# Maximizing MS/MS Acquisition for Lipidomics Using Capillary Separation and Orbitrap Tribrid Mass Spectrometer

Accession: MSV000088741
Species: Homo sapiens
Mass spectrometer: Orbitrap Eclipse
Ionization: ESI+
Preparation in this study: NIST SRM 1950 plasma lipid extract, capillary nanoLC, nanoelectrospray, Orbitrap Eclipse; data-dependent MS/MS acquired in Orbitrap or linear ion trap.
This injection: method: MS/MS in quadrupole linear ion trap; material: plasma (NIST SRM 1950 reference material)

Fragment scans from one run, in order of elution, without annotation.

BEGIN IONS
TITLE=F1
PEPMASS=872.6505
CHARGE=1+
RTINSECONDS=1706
184.1351 100
267.9431 16
86.1050 15
504.3930 11
506.4550 8
826.6171 6
605.6280 5
454.1980 5
293.9751 5
588.5070 4
124.9110 4
184.9441 3
767.3760 3
455.0031 3
END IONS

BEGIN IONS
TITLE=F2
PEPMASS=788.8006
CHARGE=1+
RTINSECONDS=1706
524.4250 100
87.8960 91
605.6770 51
506.3980 48
504.4320 48
182.7840 36
128.0500 29
107.0280 24
95.9180 22
98.0390 22
126.1290 18
106.0970 16
85.9090 15
186.0470 14
END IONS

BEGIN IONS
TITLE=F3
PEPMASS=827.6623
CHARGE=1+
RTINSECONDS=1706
184.0441 100
769.5270 30
645.5230 24
184.9860 17
163.0170 6
164.9641 5
146.9221 5
186.0030 4
124.9910 2
605.7131 1
623.8060 1
648.6021 1
768.5140 1
70.9940 1
END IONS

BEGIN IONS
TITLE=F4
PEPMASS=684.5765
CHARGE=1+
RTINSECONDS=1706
425.3450 100
359.0840 82
411.2450 79
439.3231 74
537.4500 74
354.9871 74
648.5051 43
523.4890 37
299.0491 36
225.0730 28
166.9511 26
429.2070 25
341.3330 20
425.6980 19
END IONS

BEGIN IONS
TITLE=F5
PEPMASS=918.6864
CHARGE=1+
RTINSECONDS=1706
264.3270 100
265.1601 85
133.0290 83
183.9931 67
578.9150 52
252.2460 41
577.4771 32
578.4550 27
861.3860 27
283.9500 24
559.5550 24
902.4600 21
236.9370 20
560.8351 19
END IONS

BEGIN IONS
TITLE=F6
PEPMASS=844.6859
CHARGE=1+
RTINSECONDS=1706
184.0580 100
665.7161 52
662.5190 43
786.5090 34
647.6860 34
86.0330 31
786.8510 15
280.2130 15
565.1370 14
265.2261 14
146.9550 14
504.5131 12
785.6390 12
340.2951 10
END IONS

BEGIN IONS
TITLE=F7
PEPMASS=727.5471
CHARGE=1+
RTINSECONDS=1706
184.0130 100
586.5220 26
338.1650 22
668.7701 18
544.6890 16
668.3670 14
337.3200 12
363.3130 11
147.0181 11
86.0880 8
203.2460 7
123.0150 6
364.1341 6
673.8221 5
END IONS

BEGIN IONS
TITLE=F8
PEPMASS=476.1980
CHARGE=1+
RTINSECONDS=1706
142.0410 100
240.1730 77
227.0391 59
372.0800 49
301.9720 46
228.0660 46
224.1500 45
202.0270 44
225.9741 43
384.6860 42
241.0180 37
297.2211 35
299.0321 34
73.0201 33
END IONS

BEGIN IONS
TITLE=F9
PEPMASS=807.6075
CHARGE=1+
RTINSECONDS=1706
184.0311 100
624.6930 56
748.6420 31
184.9821 14
86.0751 11
146.9290 4
124.9750 2
584.5980 1
602.6381 1
END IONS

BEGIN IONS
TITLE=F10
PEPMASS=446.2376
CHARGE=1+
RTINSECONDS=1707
149.0361 100
360.9620 70
71.0450 26
57.0030 19
167.0480 19
342.9360 19
359.0830 16
99.0150 15
91.0290 14
73.0310 14
225.0620 13
359.9750 11
162.8450 8
149.9921 8
END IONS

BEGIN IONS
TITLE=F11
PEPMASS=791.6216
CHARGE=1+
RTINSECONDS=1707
184.2090 100
185.0570 47
186.0180 33
187.0390 4
314.3361 4
125.1340 3
END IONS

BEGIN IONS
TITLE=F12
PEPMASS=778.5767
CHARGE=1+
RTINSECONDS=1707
387.3311 100
388.2990 83
361.1860 79
184.0840 76
596.5520 68
362.1960 58
185.0520 50
418.2650 49
638.6010 36
129.0950 31
419.2880 28
79.0140 26
81.0241 24
95.0140 24
END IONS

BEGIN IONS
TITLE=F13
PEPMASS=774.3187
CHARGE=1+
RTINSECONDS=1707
184.1150 100
316.2650 42
315.2570 38
385.1950 14
593.6000 10
733.6100 9
468.7791 8
314.2780 8
85.9960 7
184.9960 7
426.8181 7
717.6780 7
510.9150 7
146.8990 6
END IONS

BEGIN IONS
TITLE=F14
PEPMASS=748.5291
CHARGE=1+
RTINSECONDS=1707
184.1301 100
624.6590 25
185.1290 18
185.9740 7
385.2580 4
146.9620 2
364.3491 2
311.2641 1
602.5220 1
END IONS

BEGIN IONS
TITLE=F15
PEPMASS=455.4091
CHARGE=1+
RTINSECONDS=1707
231.2600 100
71.0801 54
96.9740 47
437.3190 47
167.1540 46
284.7310 35
357.6880 35
230.8511 35
125.0240 31
148.9861 28
390.2160 27
385.8030 26
340.3390 24
95.0670 24
END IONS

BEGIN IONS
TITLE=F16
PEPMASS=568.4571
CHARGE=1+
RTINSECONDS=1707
368.3490 100
184.1500 17
123.1110 14
104.0670 13
550.5390 11
368.8730 9
311.3290 7
390.3220 4
497.4571 4
314.2570 4
202.0250 4
83.8660 3
285.3150 3
186.0821 3
END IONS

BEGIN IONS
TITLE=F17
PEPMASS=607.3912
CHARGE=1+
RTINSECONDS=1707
495.3650 100
551.3310 41
439.2321 24
95.0571 7
81.0520 5
71.0580 5
383.1100 5
109.0710 4
83.0661 4
85.0311 4
96.0510 4
266.1660 4
66.9340 3
149.1110 3
END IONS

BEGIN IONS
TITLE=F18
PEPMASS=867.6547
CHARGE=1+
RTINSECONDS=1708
184.0960 100
185.0150 28
186.0930 15
504.5480 8
790.3710 7
631.4380 7
104.0400 6
684.5440 6
283.9230 6
257.9130 6
607.9731 6
588.5810 5
327.3190 4
723.5680 4
END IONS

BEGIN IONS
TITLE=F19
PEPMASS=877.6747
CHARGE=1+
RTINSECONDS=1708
184.0531 100
860.2341 20
186.1400 18
185.1750 16
314.2821 16
86.1051 13
125.0191 5
429.2410 4
366.1081 4
354.0470 3
772.8200 3
78.8890 3
695.0721 3
307.8200 3
END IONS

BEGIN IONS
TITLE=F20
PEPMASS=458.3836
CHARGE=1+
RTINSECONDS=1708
225.0430 100
238.9810 90
299.0700 73
221.0170 70
149.0050 60
167.0440 53
295.0650 26
73.0490 19
403.3961 18
403.0580 16
381.3660 15
91.0311 13
227.1340 12
127.0070 10
END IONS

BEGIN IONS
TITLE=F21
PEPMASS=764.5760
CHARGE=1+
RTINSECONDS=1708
184.0661 100
185.0031 41
186.0800 30
102.0470 13
624.6030 9
307.0891 4
582.4860 3
125.1390 2
664.5980 2
127.0470 2
626.7960 2
186.9991 2
537.5231 2
706.7170 1
END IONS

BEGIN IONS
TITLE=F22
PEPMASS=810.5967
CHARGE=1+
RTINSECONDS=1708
184.1920 100
628.5940 16
752.6080 8
606.6790 6
627.5930 2
END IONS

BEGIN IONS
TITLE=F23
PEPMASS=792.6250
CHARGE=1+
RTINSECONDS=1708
184.0571 100
185.0141 44
186.0280 41
187.0820 10
86.0920 6
315.3391 4
87.1121 2
314.2961 2
188.1071 2
125.0390 2
775.3220 1
104.1221 1
END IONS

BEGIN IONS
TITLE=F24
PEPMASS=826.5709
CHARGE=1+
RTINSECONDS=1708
184.0300 100
767.5880 29
162.9940 21
86.0971 15
185.1151 6
605.6110 5
186.0340 3
643.5040 2
125.0171 1
104.0950 1
646.6710 1
END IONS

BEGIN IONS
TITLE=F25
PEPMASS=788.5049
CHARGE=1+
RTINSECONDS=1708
524.4210 100
87.8770 86
86.8980 66
504.4340 47
605.6060 46
182.7770 46
506.3940 43
99.0430 40
127.9020 32
126.8410 28
106.9520 24
185.8850 15
522.4161 13
119.9560 7
END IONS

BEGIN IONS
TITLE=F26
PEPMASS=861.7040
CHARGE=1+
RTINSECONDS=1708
184.0090 100
678.6100 94
802.4970 23
605.3730 21
677.6390 19
146.9831 18
802.8571 8
801.4750 7
125.0270 7
370.2750 5
315.1570 4
83.0250 3
283.8720 3
104.0680 3
END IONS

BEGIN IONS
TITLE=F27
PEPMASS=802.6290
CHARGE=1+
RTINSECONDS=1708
183.9910 100
198.0390 50
185.0100 11
86.0670 10
146.8830 6
606.4610 5
186.0351 3
619.4301 3
138.9990 2
622.6570 2
385.2620 2
678.7520 2
743.3071 2
661.5721 2
END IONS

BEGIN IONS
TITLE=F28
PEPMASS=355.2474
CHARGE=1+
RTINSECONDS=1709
91.1090 100
284.9341 89
72.9480 43
269.0440 18
249.2271 15
56.9671 14
302.8130 11
267.2900 9
150.9561 8
303.1790 7
149.0891 6
231.1030 6
277.2690 6
221.1461 5
END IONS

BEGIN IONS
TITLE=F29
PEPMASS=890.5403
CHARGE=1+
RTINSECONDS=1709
504.3860 100
505.2810 60
582.2620 49
526.2730 43
288.0360 42
183.9950 39
506.3510 36
846.6950 23
507.3420 20
243.0430 20
242.0691 17
243.9341 16
506.8210 16
286.8750 15
END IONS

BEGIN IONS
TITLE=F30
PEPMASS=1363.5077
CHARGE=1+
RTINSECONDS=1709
589.8610 100
546.8511 79
574.8290 67
547.8110 60
504.7520 49
589.1550 42
463.6581 42
605.8461 40
575.7941 39
462.6781 39
649.8380 36
532.7540 36
505.9011 35
533.9270 32
END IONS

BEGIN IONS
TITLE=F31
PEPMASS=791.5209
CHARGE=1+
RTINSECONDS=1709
184.2000 100
185.0390 45
185.9920 32
314.3120 6
187.0220 4
125.1630 2
774.4030 1
END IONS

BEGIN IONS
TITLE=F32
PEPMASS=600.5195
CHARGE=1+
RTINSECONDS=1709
383.3820 100
439.3630 49
600.5261 36
127.1170 11
183.0750 10
236.2600 7
109.0670 7
95.0321 5
89.0220 4
314.3610 4
81.0670 4
133.1090 4
83.0661 4
410.9931 4
END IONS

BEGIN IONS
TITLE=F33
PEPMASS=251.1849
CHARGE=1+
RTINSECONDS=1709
58.9931 100
235.2540 96
56.9550 47
234.1480 40
196.0070 36
59.9930 28
101.0751 28
224.0040 28
149.9060 25
121.0461 13
140.0130 13
152.1840 13
99.0521 11
234.8640 10
END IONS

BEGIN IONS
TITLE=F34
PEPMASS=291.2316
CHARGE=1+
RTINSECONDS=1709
56.9010 100
120.9930 77
273.3240 50
94.9420 49
108.9250 41
83.1070 34
197.0920 32
69.0210 30
84.9580 30
135.1070 28
111.1460 27
123.1560 24
89.0240 24
161.0321 22
END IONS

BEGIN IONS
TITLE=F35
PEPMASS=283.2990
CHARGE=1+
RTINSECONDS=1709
142.1040 100
88.0741 36
54.9371 11
57.0840 3
69.0191 2
97.1281 2
83.0290 1
71.0410 1
85.0970 1
135.1030 1
END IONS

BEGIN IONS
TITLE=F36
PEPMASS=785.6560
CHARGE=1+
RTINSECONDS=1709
183.9710 100
524.4500 1
186.0271 1
END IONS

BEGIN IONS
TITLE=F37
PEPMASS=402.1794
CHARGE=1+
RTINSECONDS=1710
98.9600 100
225.9840 73
224.9870 69
296.0700 68
222.0661 50
239.9660 48
239.0630 45
300.0400 36
100.0490 36
221.0390 28
171.1111 25
148.9990 21
166.9881 18
185.0061 16
END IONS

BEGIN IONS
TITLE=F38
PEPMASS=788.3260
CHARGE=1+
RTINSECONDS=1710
524.4390 100
504.3770 47
506.4540 45
605.6481 43
97.9150 40
126.0300 31
93.9460 13
522.4510 13
185.9420 12
97.1120 10
128.1680 8
341.3311 5
445.2870 4
447.3250 3
END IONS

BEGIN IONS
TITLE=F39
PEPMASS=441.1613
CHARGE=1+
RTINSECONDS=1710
99.0171 100
352.1170 35
159.0410 15
381.3290 15
385.1910 12
265.1800 7
56.9320 5
370.9341 5
199.0720 5
153.0631 4
329.0260 4
180.9060 4
121.0480 4
95.0661 4
END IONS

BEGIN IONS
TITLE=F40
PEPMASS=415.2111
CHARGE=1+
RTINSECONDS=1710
119.1270 100
120.0500 59
345.8951 11
129.0281 10
73.0091 9
111.0201 8
85.0930 8
202.0711 5
91.0210 5
344.7521 4
99.0140 4
147.0501 3
133.1030 3
57.0561 3
END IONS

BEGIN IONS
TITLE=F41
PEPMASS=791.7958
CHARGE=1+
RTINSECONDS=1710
184.1380 100
185.0080 46
186.0000 32
187.0421 4
125.1210 2
END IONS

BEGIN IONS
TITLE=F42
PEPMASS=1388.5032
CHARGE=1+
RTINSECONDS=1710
614.8470 100
572.9011 92
696.9360 47
605.5930 47
673.9950 45
502.9480 38
615.1750 37
659.9710 34
460.6960 33
574.7651 28
530.7910 28
602.0200 27
953.2630 26
587.8251 25
END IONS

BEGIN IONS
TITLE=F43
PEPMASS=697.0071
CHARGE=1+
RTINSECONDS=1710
554.9990 100
512.9410 91
527.8710 56
386.8990 39
586.9620 30
428.8180 29
400.9600 23
443.0891 21
470.7120 20
358.7550 17
427.7680 14
416.4490 14
413.7301 13
636.7700 13
END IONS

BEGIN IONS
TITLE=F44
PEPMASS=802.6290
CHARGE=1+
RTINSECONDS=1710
621.5230 100
184.0421 91
745.5060 30
146.9500 20
495.3980 15
86.0660 15
607.4171 14
551.3140 13
663.6221 9
599.5211 8
185.0630 6
387.3611 5
313.3170 4
199.0001 3
END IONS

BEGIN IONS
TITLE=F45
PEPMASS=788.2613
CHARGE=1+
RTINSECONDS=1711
183.9860 100
87.9250 9
105.1110 4
525.4470 3
606.5911 2
524.4000 2
127.0900 2
505.4180 2
507.3930 2
106.1020 1
186.0150 1
504.4040 1
506.3940 1
END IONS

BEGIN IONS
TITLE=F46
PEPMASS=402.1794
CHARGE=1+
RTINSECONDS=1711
227.0811 100
297.0390 97
224.9870 64
241.1030 53
222.9720 46
98.9700 39
239.0080 34
221.0740 30
299.0240 28
225.9680 28
148.9590 27
294.9850 22
169.0801 19
300.9541 19
END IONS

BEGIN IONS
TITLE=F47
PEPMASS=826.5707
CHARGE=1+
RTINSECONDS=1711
184.1001 100
645.5060 18
769.5330 17
185.0990 16
86.1100 11
504.3630 8
186.0100 5
632.4180 4
104.1420 3
146.9990 3
165.0820 3
124.8750 3
506.3090 2
810.6950 2
END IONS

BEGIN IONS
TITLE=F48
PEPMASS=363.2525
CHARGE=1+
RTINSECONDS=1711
148.9620 100
56.9711 55
250.9670 17
306.9740 6
109.1010 6
143.0890 6
97.0150 4
71.0500 4
321.1271 4
202.1260 4
89.0440 3
344.9800 3
82.9610 3
102.0081 3
END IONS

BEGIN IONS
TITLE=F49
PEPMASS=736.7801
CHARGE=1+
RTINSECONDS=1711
184.0341 100
185.0410 28
186.1370 15
74.1081 12
607.4590 10
551.3251 10
612.6481 6
495.2810 5
263.2881 5
86.0281 5
663.4651 4
262.3051 4
494.9710 2
607.9570 1
END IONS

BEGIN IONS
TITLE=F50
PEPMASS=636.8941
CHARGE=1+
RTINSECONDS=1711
603.6010 100
402.8281 76
513.8691 50
430.7521 38
338.4180 36
485.8391 34
286.0840 34
340.3610 34
501.7931 31
358.6730 31
486.8620 27
622.8351 25
515.0940 24
508.6560 24
END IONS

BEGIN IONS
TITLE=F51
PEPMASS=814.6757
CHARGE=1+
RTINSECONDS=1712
184.0740 100
185.0120 25
186.0180 16
125.0800 2
814.6870 2
187.0641 2
END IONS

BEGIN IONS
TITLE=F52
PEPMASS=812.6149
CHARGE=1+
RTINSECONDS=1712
184.1720 100
184.9610 47
185.9950 15
END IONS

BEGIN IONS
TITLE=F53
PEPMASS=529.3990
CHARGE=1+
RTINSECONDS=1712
184.0630 100
104.0800 73
511.4410 15
102.1280 8
346.1830 5
86.0601 4
257.9630 2
473.1431 2
511.0800 2
59.9520 1
89.1221 1
END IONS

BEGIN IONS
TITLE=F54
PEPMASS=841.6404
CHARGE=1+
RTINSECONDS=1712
184.0461 100
185.0970 27
186.1240 13
86.0680 6
823.5630 2
124.9601 2
187.1720 2
283.9460 1
104.0790 1
87.1000 1
END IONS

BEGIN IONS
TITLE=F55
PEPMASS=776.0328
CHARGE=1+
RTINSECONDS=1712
510.9370 100
316.3391 92
315.3110 89
468.8070 52
426.8051 49
514.8030 46
542.9271 41
578.8960 41
715.9921 38
605.9620 37
384.7200 36
314.3820 23
564.9100 22
184.0930 21
END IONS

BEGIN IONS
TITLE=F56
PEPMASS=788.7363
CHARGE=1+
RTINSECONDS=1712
183.9360 100
524.4380 12
183.1740 7
504.4470 5
605.6540 5
506.4710 5
100.0360 2
186.0780 2
95.0930 1
522.4490 1
END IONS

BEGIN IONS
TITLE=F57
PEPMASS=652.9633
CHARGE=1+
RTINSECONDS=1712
552.9910 100
510.9420 48
468.7710 29
483.7480 24
384.7760 22
525.8070 22
356.7910 22
426.7050 18
441.8281 18
427.0820 16
384.3300 13
385.1771 11
469.1650 11
526.1630 11
END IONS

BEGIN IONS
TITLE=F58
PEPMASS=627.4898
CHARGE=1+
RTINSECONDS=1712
515.4221 100
571.4930 57
239.0721 33
225.0840 31
221.0441 26
240.1110 26
241.1520 24
341.3831 24
227.0090 22
226.0190 21
222.1440 20
223.1170 20
297.0770 19
296.0291 18
END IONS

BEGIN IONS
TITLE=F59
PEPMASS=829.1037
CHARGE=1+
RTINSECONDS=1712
184.0370 100
86.0320 30
504.3781 24
506.5201 19
104.0840 15
633.5800 10
447.9630 10
646.4891 10
633.1890 9
185.0141 9
445.3720 9
667.3960 7
124.8501 7
507.3720 6
END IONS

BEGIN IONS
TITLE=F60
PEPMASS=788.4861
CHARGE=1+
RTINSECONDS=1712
184.0330 100
87.9230 23
104.9140 7
525.4250 6
606.6220 4
524.4290 3
106.0820 3
507.3900 2
505.3980 2
186.0110 2
88.9201 2
504.4220 2
506.3660 1
END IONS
